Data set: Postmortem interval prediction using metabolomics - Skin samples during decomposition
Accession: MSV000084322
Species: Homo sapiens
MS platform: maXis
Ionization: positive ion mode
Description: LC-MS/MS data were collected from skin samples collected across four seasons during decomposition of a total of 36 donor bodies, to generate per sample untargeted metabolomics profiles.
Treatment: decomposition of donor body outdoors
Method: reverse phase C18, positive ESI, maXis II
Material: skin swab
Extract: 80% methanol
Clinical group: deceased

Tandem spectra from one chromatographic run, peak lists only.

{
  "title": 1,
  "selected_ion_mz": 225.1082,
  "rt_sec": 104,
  "peakList": [[105.031, 6], [107.053, 7], [149.052, 6], [182.080, 7], [183.061, 8], [183.105, 6], [201.020, 6], [206.158, 5], [207.184, 7], [208.195, 5], [209.079, 5], [209.155, 3], [216.020, 7], [225.107, 100]]
}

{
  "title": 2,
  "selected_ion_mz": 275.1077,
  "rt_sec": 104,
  "peakList": [[82.986, 62], [92.058, 56], [99.988, 45], [160.107, 55], [187.231, 19], [188.096, 84], [241.043, 42], [245.035, 71], [256.179, 81], [259.120, 100], [273.067, 38], [273.160, 70]]
}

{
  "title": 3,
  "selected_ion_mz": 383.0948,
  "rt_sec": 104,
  "peakList": [[183.086, 24], [185.040, 19], [194.090, 30], [200.130, 23], [209.024, 20], [209.115, 29], [225.115, 28], [226.108, 29], [229.039, 24], [246.966, 26], [249.017, 20], [250.069, 19], [332.207, 20], [349.098, 27], [371.203, 19], [381.144, 29], [381.250, 19], [383.093, 100]]
}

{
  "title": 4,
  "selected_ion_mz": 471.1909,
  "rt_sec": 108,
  "peakList": [[189.090, 10], [215.075, 9], [226.125, 10], [233.006, 13], [233.081, 48], [234.083, 8], [256.063, 12], [261.055, 13], [261.110, 100], [262.117, 8], [283.100, 9], [306.001, 11], [307.160, 9], [328.079, 10], [337.101, 33], [410.215, 11], [469.074, 15], [469.171, 9]]
}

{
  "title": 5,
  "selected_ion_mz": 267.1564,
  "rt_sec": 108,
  "peakList": [[107.065, 10], [121.090, 13], [163.079, 20], [195.062, 14], [209.129, 7], [219.024, 13], [222.071, 9], [225.988, 11], [227.153, 18], [229.062, 13], [243.057, 20], [245.006, 8], [245.038, 13], [247.083, 22], [249.185, 13], [251.133, 15], [263.074, 20], [267.158, 100]]
}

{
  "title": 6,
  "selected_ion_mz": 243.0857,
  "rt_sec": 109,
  "peakList": [[95.050, 21], [118.066, 16], [140.042, 15], [144.951, 20], [155.064, 100], [163.112, 15], [165.051, 34], [171.095, 19], [180.025, 25], [181.049, 68], [193.045, 17], [197.074, 17], [201.179, 16], [208.074, 23], [224.073, 18], [224.171, 18], [225.073, 42], [240.055, 18]]
}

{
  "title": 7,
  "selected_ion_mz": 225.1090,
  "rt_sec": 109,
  "peakList": [[107.048, 31], [118.065, 67], [119.087, 33], [136.950, 60], [147.108, 93], [151.112, 93], [154.932, 87], [163.072, 60], [179.078, 100], [183.043, 87], [193.048, 87], [207.093, 85], [207.133, 93]]
}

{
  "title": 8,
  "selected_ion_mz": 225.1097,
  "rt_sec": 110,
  "peakList": [[76.033, 5], [85.027, 6], [109.099, 5], [111.084, 6], [114.064, 6], [119.088, 7], [127.112, 5], [183.009, 5], [196.037, 7], [200.970, 3], [203.078, 5], [206.997, 6], [207.122, 6], [209.086, 6], [209.109, 4], [209.144, 7], [214.016, 5], [225.108, 100]]
}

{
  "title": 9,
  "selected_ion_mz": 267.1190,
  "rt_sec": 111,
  "peakList": [[100.079, 69], [119.078, 51], [189.098, 38], [208.134, 46], [217.042, 59], [245.080, 58], [248.183, 42], [249.106, 62], [250.148, 57], [251.240, 72], [265.242, 100]]
}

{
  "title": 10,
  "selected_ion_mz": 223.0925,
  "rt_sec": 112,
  "peakList": [[191.119, 63], [195.104, 100]]
}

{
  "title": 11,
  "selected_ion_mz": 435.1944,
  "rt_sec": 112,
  "peakList": [[101.064, 8], [149.063, 10], [171.066, 12], [175.026, 10], [193.039, 10], [221.147, 9], [223.104, 26], [225.108, 24], [233.074, 100], [261.118, 13], [273.090, 8], [282.061, 12], [289.154, 9], [337.114, 18], [349.130, 9], [367.234, 9], [391.169, 9], [403.137, 8]]
}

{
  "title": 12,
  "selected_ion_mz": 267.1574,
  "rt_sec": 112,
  "peakList": [[98.111, 73], [108.057, 72], [121.039, 65], [200.988, 64], [207.048, 63], [209.070, 74], [209.109, 54], [215.037, 55], [221.224, 64], [233.144, 49], [241.081, 49], [245.062, 74], [257.977, 56], [259.115, 63], [263.045, 100], [264.076, 45], [265.222, 54], [265.245, 37]]
}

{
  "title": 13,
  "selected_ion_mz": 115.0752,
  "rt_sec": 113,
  "peakList": [[114.092, 12], [115.076, 100]]
}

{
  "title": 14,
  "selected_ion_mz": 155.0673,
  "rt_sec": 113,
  "peakList": [[93.072, 30], [95.057, 21], [97.064, 26], [109.058, 29], [109.100, 100], [119.087, 19]]
}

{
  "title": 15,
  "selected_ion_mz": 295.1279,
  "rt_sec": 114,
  "peakList": [[80.054, 13], [86.101, 16], [95.070, 14], [99.072, 17], [104.956, 14], [120.088, 34], [150.055, 13], [166.084, 44], [167.085, 13], [179.153, 15], [183.138, 21], [186.090, 14], [196.059, 17], [207.134, 14], [235.164, 17], [282.085, 13], [293.206, 14], [295.127, 100]]
}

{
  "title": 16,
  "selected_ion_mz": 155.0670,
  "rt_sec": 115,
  "peakList": [[91.057, 19], [95.068, 20], [95.089, 17], [97.042, 15], [109.100, 100], [110.102, 14], [113.061, 12], [131.976, 24]]
}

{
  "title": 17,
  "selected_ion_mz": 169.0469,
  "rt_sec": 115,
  "peakList": [[95.048, 10], [109.028, 19], [123.078, 19], [125.999, 6], [127.038, 8], [140.108, 15], [141.030, 10], [141.056, 22], [144.978, 8], [151.077, 16], [169.051, 100]]
}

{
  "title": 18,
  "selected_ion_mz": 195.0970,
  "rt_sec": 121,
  "peakList": [[119.083, 6], [195.098, 100]]
}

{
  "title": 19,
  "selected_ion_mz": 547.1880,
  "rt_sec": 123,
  "peakList": [[233.077, 11], [337.032, 6], [337.100, 100], [338.104, 13]]
}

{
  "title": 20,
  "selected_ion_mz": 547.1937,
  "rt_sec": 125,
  "peakList": [[233.079, 14], [303.091, 7], [337.104, 100], [338.107, 16], [339.108, 5]]
}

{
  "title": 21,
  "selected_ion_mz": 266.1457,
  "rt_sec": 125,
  "peakList": [[130.040, 30], [135.078, 55], [155.095, 60], [164.137, 32], [166.086, 33], [174.088, 43], [175.077, 50], [175.109, 40], [177.057, 34], [184.113, 36], [189.086, 37], [197.097, 38], [201.117, 71], [203.107, 46], [246.972, 33], [247.092, 32], [247.131, 69], [266.144, 100]]
}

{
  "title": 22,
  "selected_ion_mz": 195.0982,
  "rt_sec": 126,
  "peakList": [[98.099, 100], [117.997, 59], [156.069, 40], [177.081, 84]]
}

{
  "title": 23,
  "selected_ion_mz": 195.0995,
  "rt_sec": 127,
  "peakList": [[84.934, 30], [99.078, 100], [105.032, 51], [106.069, 76], [112.073, 66], [125.059, 78], [175.089, 65], [181.119, 44]]
}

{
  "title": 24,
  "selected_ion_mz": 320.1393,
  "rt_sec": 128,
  "peakList": [[159.113, 22], [161.060, 28], [171.090, 19], [187.090, 34], [200.107, 28], [206.079, 31], [219.026, 25], [223.084, 21], [223.123, 22], [243.036, 20], [260.024, 20], [261.126, 38], [266.080, 20], [300.186, 21], [301.160, 24], [304.114, 27], [318.149, 21], [320.140, 100]]
}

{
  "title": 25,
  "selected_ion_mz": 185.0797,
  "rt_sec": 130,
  "peakList": [[99.076, 3], [101.954, 1], [107.088, 3], [125.033, 3], [125.058, 3], [139.021, 4], [140.044, 3], [153.034, 5], [153.054, 20], [154.060, 8], [156.073, 4], [157.015, 1], [167.072, 2], [167.091, 3], [167.182, 1], [170.060, 5], [179.955, 2], [185.079, 100]]
}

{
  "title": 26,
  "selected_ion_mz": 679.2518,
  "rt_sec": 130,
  "peakList": [[337.105, 46], [338.095, 9], [365.132, 100], [366.141, 19]]
}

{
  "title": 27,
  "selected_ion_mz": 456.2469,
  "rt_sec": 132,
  "peakList": [[127.082, 10], [128.080, 9], [155.085, 27], [155.112, 7], [172.073, 7], [181.050, 12], [240.146, 7], [251.127, 9], [255.089, 7], [282.089, 7], [302.159, 14], [303.159, 7], [338.105, 7], [344.167, 11], [363.038, 9], [399.177, 9], [400.226, 7], [456.249, 100]]
}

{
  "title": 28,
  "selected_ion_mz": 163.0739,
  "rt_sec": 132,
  "peakList": [[105.031, 17], [107.065, 18], [122.097, 12], [163.072, 100]]
}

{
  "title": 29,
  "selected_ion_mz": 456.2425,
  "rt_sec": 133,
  "peakList": [[76.040, 7], [120.082, 10], [127.082, 11], [155.080, 17], [171.077, 8], [251.073, 7], [251.119, 13], [252.128, 15], [261.112, 22], [272.158, 7], [302.165, 7], [302.176, 8], [325.156, 15], [354.162, 7], [401.224, 7], [438.179, 9], [454.672, 7], [456.245, 100]]
}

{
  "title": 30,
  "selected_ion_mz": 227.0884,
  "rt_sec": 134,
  "peakList": [[95.050, 14], [121.087, 17], [123.086, 14], [149.062, 14], [166.052, 16], [167.063, 26], [178.059, 13], [182.116, 16], [191.102, 15], [195.075, 16], [196.071, 17], [197.040, 15], [208.056, 16], [209.086, 13], [211.086, 34], [211.111, 13], [223.994, 13], [227.087, 100]]
}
